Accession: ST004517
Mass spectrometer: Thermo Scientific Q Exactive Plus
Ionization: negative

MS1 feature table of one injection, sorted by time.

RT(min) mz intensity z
0.44 89.025 1.3e6 -
0.62 158.978 3.3e6 -
0.65 386.940 4.1e6 -
0.65 387.941 1.8e6 -
0.65 289.949 1.7e6 1
0.65 388.937 1.7e6 1
0.66 158.979 2.7e7 1
0.66 272.959 1.7e7 1
0.66 174.956 3.1e6 1
0.66 130.984 2.6e6 1
0.66 288.937 2.1e6 1
0.66 114.989 1.9e6 1
0.69 145.098 4.5e6 -
0.69 274.141 2.3e6 -
0.69 211.084 2.2e6 -
0.69 202.120 2.1e6 1
0.69 225.100 1.3e6 -
0.70 213.086 7.4e6 1
0.70 226.966 1.8e6 -
0.70 294.954 1.3e6 -
0.71 96.960 2.8e7 -
0.71 154.062 6.9e6 1
0.71 186.930 5.2e6 -
0.71 222.050 5.0e6 1
0.71 164.948 3.1e6 -
0.71 281.073 2.7e6 -
0.71 98.956 1.4e6 -
0.73 248.961 3.6e7 -
0.73 316.948 3.5e7 1
0.73 384.936 2.1e7 -
0.73 452.923 1.6e7 -
0.73 180.973 1.6e7 1
0.73 520.911 1.1e7 -
0.73 588.898 8.7e6 1
0.73 468.897 7.0e6 -
0.73 332.922 6.9e6 -
0.73 536.885 6.1e6 -
0.73 400.910 6.0e6 -
0.73 264.935 3.9e6 -
0.73 173.105 3.7e6 1
0.73 241.093 3.5e6 -
0.73 302.136 1.9e6 -
0.73 309.080 1.8e6 -
0.73 377.067 1.6e6 -
0.74 112.986 7.6e7 1
0.74 164.957 4.6e6 -
0.74 128.960 2.0e6 -
0.75 549.168 3.0e7 1
0.75 387.115 1.6e7 1
0.75 873.324 1.4e7 1
0.75 503.162 1.3e7 1
0.75 104.035 7.8e6 -
0.75 779.231 7.6e6 1
0.75 617.155 6.9e6 1
0.75 563.183 5.2e6 1
0.75 341.109 5.1e6 1
0.75 455.103 4.4e6 -
0.75 941.298 3.7e6 -
0.75 827.292 3.4e6 -
0.75 725.237 3.1e6 1
0.75 131.046 2.8e6 -
0.77 132.030 7.9e7 1
0.77 711.220 3.3e7 1
0.77 96.970 1.4e7 -
0.77 863.295 1.2e7 1
0.77 798.276 7.6e6 1
0.77 88.040 6.6e6 -
0.77 665.214 6.1e6 1
0.77 636.199 4.9e6 1
0.77 219.062 4.9e6 -
0.77 246.073 2.7e6 -
0.77 715.207 2.6e6 1
0.77 201.052 2.2e6 -
0.77 769.201 1.9e6 1
0.77 189.989 1.6e6 -
0.77 232.094 1.4e6 -
0.77 925.298 1.4e6 -
0.78 215.033 2.1e8 1
0.78 146.046 1.1e8 1
0.78 701.191 7.8e7 1
0.78 391.101 4.8e7 1
0.78 377.086 4.2e7 1
0.78 539.139 3.7e7 1
0.78 488.162 1.4e7 -
0.78 502.178 1.0e7 1
0.78 401.130 9.1e6 -
0.78 553.155 8.5e6 1
0.78 763.214 7.8e6 1
0.78 102.056 7.4e6 -
0.78 128.035 7.4e6 -
0.78 474.147 6.7e6 1
0.78 229.048 6.5e6 -
0.78 812.291 6.1e6 1
0.78 260.089 6.0e6 1
0.78 124.007 5.7e6 -
0.78 650.215 5.4e6 1
0.78 110.985 4.7e6 -
0.78 171.041 4.5e6 -
0.78 527.089 4.3e6 1
0.78 759.173 4.0e6 -
0.78 357.104 3.7e6 1
0.78 189.052 3.4e6 -
0.78 453.102 3.3e6 1
0.78 217.048 3.1e6 -
0.78 439.087 2.9e6 1
0.78 761.170 2.5e6 -
0.78 204.005 2.2e6 -
0.78 326.110 2.2e6 -
0.78 231.046 2.1e6 -
0.78 92.928 2.0e6 -
0.78 118.051 2.0e6 -
0.78 259.013 2.0e6 -
0.78 205.083 1.9e6 -
0.78 175.073 1.9e6 -
0.78 597.097 1.7e6 -
0.78 777.230 1.7e6 1
0.78 445.120 1.6e6 -
0.78 94.925 1.4e6 -
0.78 131.083 1.4e6 -
0.79 209.030 3.1e8 1
0.79 195.051 1.6e8 1
0.79 225.062 2.1e7 1
0.79 239.077 8.7e6 1
0.79 277.033 5.6e6 -
0.79 203.068 5.0e6 -
0.79 233.078 5.0e6 1
0.79 601.140 4.3e6 1
0.79 537.168 4.0e6 -
0.79 419.068 3.8e6 -
0.79 713.199 3.0e6 1
0.79 291.049 2.9e6 -
0.79 247.057 2.7e6 -
0.79 113.024 2.7e6 -
0.79 551.148 2.5e6 -
0.79 699.221 2.3e6 -
0.79 274.105 2.1e6 -
0.79 875.300 2.0e6 -
0.79 264.073 1.9e6 -
0.79 1043.349 1.7e6 1
0.79 615.154 1.6e6 -
0.79 383.119 1.6e6 -
0.79 143.035 1.6e6 -
0.79 361.100 1.4e6 -
0.79 269.052 1.4e6 -
0.79 405.089 1.4e6 -
0.80 179.056 3.1e7 1
0.80 351.057 1.9e7 1
0.80 308.099 1.6e7 1
0.80 193.035 1.2e7 1
0.80 161.046 3.9e6 -
0.80 166.044 2.6e6 -
0.80 334.089 2.3e6 -
0.80 119.035 2.2e6 -
0.80 101.024 1.8e6 -
0.80 291.084 1.8e6 -
0.80 317.110 1.6e6 -
0.80 237.062 1.6e6 -
0.80 462.093 1.5e6 -
0.82 135.030 1.6e7 -
0.82 256.060 1.3e7 -
0.82 118.999 6.7e6 -
0.82 418.112 5.7e6 1
0.82 428.141 5.0e6 1
0.82 157.037 4.3e6 -
0.82 258.057 4.3e6 -
0.82 766.248 2.8e6 1
0.82 928.333 2.7e6 1
0.82 242.052 2.3e6 -
0.82 247.094 2.2e6 -
0.82 604.172 2.1e6 -
0.82 348.105 2.1e6 -
0.82 645.200 1.7e6 -
0.82 221.031 1.5e6 -
0.82 360.034 1.5e6 -
0.82 375.116 1.4e6 -
0.82 566.158 1.3e6 -
0.83 149.009 1.7e8 -
0.83 262.057 3.3e7 1
0.83 275.089 1.0e7 -
0.83 261.073 8.2e6 1
0.83 217.083 5.8e6 1
0.83 318.094 3.8e6 -
0.83 236.078 2.9e6 -
0.83 290.100 2.3e6 -
0.83 87.009 2.3e6 -
0.83 266.088 2.1e6 -
0.83 221.067 2.1e6 -
0.83 151.013 2.0e6 -
0.83 347.121 1.8e6 -
0.83 371.120 1.7e6 -
0.83 163.025 1.7e6 -
0.83 185.057 1.6e6 -
0.83 158.046 1.4e6 -
0.84 191.020 1.2e8 1
0.84 223.046 6.7e7 1
0.84 133.014 6.0e7 -
0.84 209.067 1.8e7 1
0.84 167.021 1.4e7 1
0.84 175.061 9.4e6 -
0.84 243.062 8.4e6 1
